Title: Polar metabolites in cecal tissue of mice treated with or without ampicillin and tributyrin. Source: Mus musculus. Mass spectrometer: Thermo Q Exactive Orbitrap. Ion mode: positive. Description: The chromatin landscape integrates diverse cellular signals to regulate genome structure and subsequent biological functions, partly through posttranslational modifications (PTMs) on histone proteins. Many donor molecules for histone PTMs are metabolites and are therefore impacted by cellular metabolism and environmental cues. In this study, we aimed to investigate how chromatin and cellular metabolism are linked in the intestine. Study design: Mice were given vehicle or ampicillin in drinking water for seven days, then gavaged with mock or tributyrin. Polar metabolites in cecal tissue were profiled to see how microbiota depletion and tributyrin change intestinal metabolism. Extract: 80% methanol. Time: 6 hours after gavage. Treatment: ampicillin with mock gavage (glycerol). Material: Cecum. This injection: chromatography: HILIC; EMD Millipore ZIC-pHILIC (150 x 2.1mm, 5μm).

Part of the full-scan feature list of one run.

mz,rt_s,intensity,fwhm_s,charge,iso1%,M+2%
115.086,931,4.4e5,24,-,-,-
145.119,931,3.5e5,11,-,-,-
172.116,931,1.6e5,175,-,-,-
148.097,931,1.4e5,175,-,-,-
234.145,931,1.3e5,14,-,-,-
337.160,931,9.3e4,9,-,-,-
238.092,931,8.8e4,11,-,-,-
168.077,931,7.9e4,35,-,-,-
147.113,931,6.6e4,16,-,-,-
470.144,931,3.2e5,14,1,17,-
710.253,931,2.6e5,13,1,25,9
812.260,931,2.5e5,20,1,36,14
576.259,931,2.4e5,13,1,28,-
471.182,931,1.2e5,22,1,21,67
715.208,931,1.0e5,18,1,29,-
778.315,931,1.0e5,16,-,-,-
709.255,931,8.8e4,14,-,-,-
144.066,933,9.0e5,14,1,9,-
306.130,933,5.9e5,18,-,-,-
325.113,933,4.8e5,13,1,14,-
428.177,933,4.6e5,16,-,-,-
180.087,933,3.5e5,16,-,-,-
165.088,933,2.9e5,31,-,-,-
343.124,933,2.8e5,14,-,-,-
163.060,933,2.6e5,13,-,-,-
98.060,933,2.6e5,18,-,-,-
282.118,933,1.7e5,14,-,-,-
145.050,933,1.6e5,16,-,-,-
335.064,933,1.4e5,16,-,-,-
218.125,933,1.3e5,16,-,-,-
140.082,933,1.2e5,39,-,-,-
314.135,933,9.9e4,9,-,-,-
113.071,933,9.3e4,192,-,-,-
60.056,933,7.3e4,16,-,-,-
309.166,933,7.3e4,14,-,-,-
666.245,933,5.2e5,13,1,27,7
504.193,933,1.5e5,24,1,23,-
547.203,933,1.1e5,18,-,-,-
116.070,935,7.4e5,164,-,-,-
85.028,935,3.0e5,33,-,-,-
292.103,935,2.6e5,13,-,-,-
277.103,935,2.1e5,33,-,-,-
342.140,935,2.0e5,24,-,-,-
261.156,935,1.7e5,16,-,-,-
97.028,935,1.6e5,18,-,-,-
202.071,935,1.1e5,18,-,-,-
201.087,935,8.8e4,7,-,-,-
278.124,935,8.5e4,16,-,-,-
505.177,935,5.4e5,14,1,20,-
548.199,935,3.7e5,16,1,22,-
487.166,935,1.5e5,16,1,21,-
480.183,935,1.5e5,24,1,24,-
626.177,935,1.4e5,14,1,26,-
768.258,935,1.0e5,18,1,48,19
550.234,935,6.7e4,18,1,23,-
187.019,936,4.0e5,18,-,-,-
271.104,936,3.1e5,18,-,-,-
285.119,936,1.9e5,24,-,-,-
136.049,936,1.7e5,18,-,-,-
127.039,936,1.5e5,16,-,-,-
175.071,936,1.4e5,16,-,-,-
70.065,936,1.4e5,9,-,-,-
92.046,936,1.3e5,16,-,-,-
70.029,936,1.2e5,20,-,-,-
476.161,937,2.4e5,14,1,19,-
776.204,937,1.6e5,14,1,44,16
456.201,937,1.4e5,14,1,19,-
643.224,937,1.0e5,13,1,29,-
773.213,937,9.5e4,18,1,67,22
660.183,937,7.8e4,14,1,42,-
462.146,937,7.4e4,15,-,-,-
159.076,938,5.3e5,7,-,-,-
133.061,938,2.2e5,11,-,-,-
266.123,938,1.7e5,33,-,-,-
101.071,938,1.5e5,9,-,-,-
129.066,938,1.3e5,179,-,-,-
162.112,938,1.2e5,20,-,-,-
310.096,938,1.1e5,39,-,-,-
234.097,938,9.8e4,34,-,-,-
349.117,938,7.9e4,36,-,-,-
519.193,939,2.3e5,15,1,24,7
738.246,939,1.5e5,22,1,25,18
515.111,939,1.3e5,15,1,20,-
608.240,939,1.2e5,20,1,29,-
594.170,939,7.5e4,18,1,30,-
74.024,940,7.1e5,16,-,-,-
72.986,940,3.0e5,5,-,-,-
56.050,940,1.7e5,11,-,-,-
135.042,940,9.5e4,13,-,-,-
511.097,940,1.3e5,15,1,20,-
139.055,942,7.4e5,16,-,-,-
384.115,942,5.6e5,16,1,13,-
232.140,942,4.4e5,17,-,-,-
158.045,942,3.9e5,13,-,-,-
112.050,942,3.2e5,22,-,-,-
157.061,942,2.9e5,16,-,-,-
245.061,942,2.8e5,16,-,-,-
250.051,942,2.1e5,43,-,-,-
275.053,942,1.8e5,17,-,-,-
166.086,942,1.1e5,186,-,-,-
328.125,942,1.1e5,13,-,-,-
241.155,942,1.0e5,175,-,-,-
292.114,942,1.0e5,18,-,-,-
251.150,942,8.9e4,13,-,-,-
378.071,942,6.6e4,13,-,-,-
198.037,942,6.4e4,11,-,-,-
541.174,942,3.5e5,17,1,22,-
557.148,942,2.1e5,17,1,22,-
282.099,944,2.3e5,60,-,-,-
265.073,944,2.2e5,45,-,-,-
289.151,944,2.0e5,13,-,-,-
261.145,944,1.3e5,17,-,-,-
219.134,944,1.0e5,18,-,-,-
304.150,944,9.0e4,11,-,-,-
226.180,944,8.5e4,164,-,-,-
191.111,944,7.5e4,159,-,-,-
233.077,944,7.3e4,15,-,-,-
162.132,944,6.6e4,11,-,-,-
101.107,944,6.6e4,39,-,-,-
508.180,944,7.2e4,19,-,-,-
280.103,946,1.3e5,15,-,-,-
249.108,946,1.1e5,17,-,-,-
228.196,946,9.6e4,175,-,-,-
333.160,946,9.2e4,15,-,-,-
195.088,946,7.9e4,164,-,-,-
213.094,946,6.6e4,22,-,-,-
457.167,946,6.8e5,19,1,20,4
454.149,946,3.9e5,15,1,21,-
705.185,946,2.2e5,21,1,29,13
536.219,946,2.1e5,21,1,21,-
448.204,946,8.3e4,17,1,17,-
306.058,947,3.3e5,11,-,-,-
220.082,947,2.1e5,36,-,-,-
219.097,947,1.7e5,35,-,-,-
247.129,947,8.6e4,17,-,-,-
260.155,947,8.5e4,26,-,-,-
303.130,947,8.4e4,15,-,-,-
187.108,947,6.8e4,17,-,-,-
129.139,947,6.5e4,37,-,-,-
268.152,947,6.4e4,19,-,-,-
439.156,948,1.2e5,19,1,23,-
332.156,949,7.5e5,15,-,-,-
115.069,949,3.4e5,10,-,-,-
140.011,949,2.4e5,10,-,-,-
234.077,949,1.8e5,34,-,-,-
247.092,949,1.3e5,21,-,-,-
132.066,949,1.2e5,25,-,-,-
201.111,949,1.0e5,15,-,-,-
684.256,950,3.2e5,23,1,29,9
114.091,951,4.4e5,118,-,-,-
195.003,951,4.0e5,13,-,-,-
275.135,951,3.5e5,17,-,-,-
272.088,951,2.2e5,17,-,-,-
199.017,951,2.0e5,15,-,-,-
190.047,951,1.9e5,12,-,-,-
249.054,951,1.8e5,15,-,-,-
345.035,951,1.7e5,12,-,-,-
302.063,951,1.5e5,19,-,-,-
284.053,951,1.2e5,17,-,-,-
210.977,951,7.9e4,13,-,-,-
250.998,951,6.6e4,13,-,-,-
446.133,952,8.2e4,30,1,19,-
305.146,953,2.8e5,15,1,15,-
216.044,953,7.1e4,15,-,-,-
188.055,953,7.0e4,12,-,-,-
560.079,954,7.8e5,15,1,17,4
497.057,954,1.3e5,12,1,15,-
293.098,955,8.4e5,15,1,11,-
315.080,955,2.5e5,15,-,-,-
252.108,955,1.3e5,127,-,-,-
227.575,955,9.2e4,15,-,-,-
333.140,955,8.9e4,15,-,-,-
87.055,955,7.8e4,166,-,-,-
139.050,955,6.6e4,174,-,-,-
338.342,955,6.5e4,28,-,-,-
288.119,955,6.4e4,19,-,-,-
59.061,957,7.1e5,69,-,-,-
325.043,957,5.2e5,13,1,14,-
185.128,957,5.1e5,19,-,-,-
295.114,957,3.4e5,43,-,-,-
149.082,957,2.9e5,56,-,-,-
227.115,957,6.6e4,19,-,-,-
450.019,957,1.9e5,12,1,11,-
465.993,957,9.2e4,12,1,11,-
752.073,957,8.1e4,10,1,24,-
600.225,957,7.4e4,27,1,27,8
88.112,959,6.0e5,125,-,-,-
100.076,959,5.3e5,23,-,-,-
369.250,959,4.0e5,21,1,21,-
144.102,959,3.2e5,19,-,-,-
260.053,959,3.1e5,13,-,-,-
106.086,959,2.5e5,188,-,-,-
234.147,959,6.5e4,13,-,-,-
855.067,959,1.9e5,11,1,25,10
444.238,959,7.2e4,13,-,-,-
262.103,961,4.2e5,15,-,-,-
381.100,961,3.6e5,13,1,13,-
397.074,961,2.6e5,15,1,15,-
214.647,961,1.6e5,19,2,27,-
176.067,961,1.5e5,15,-,-,-
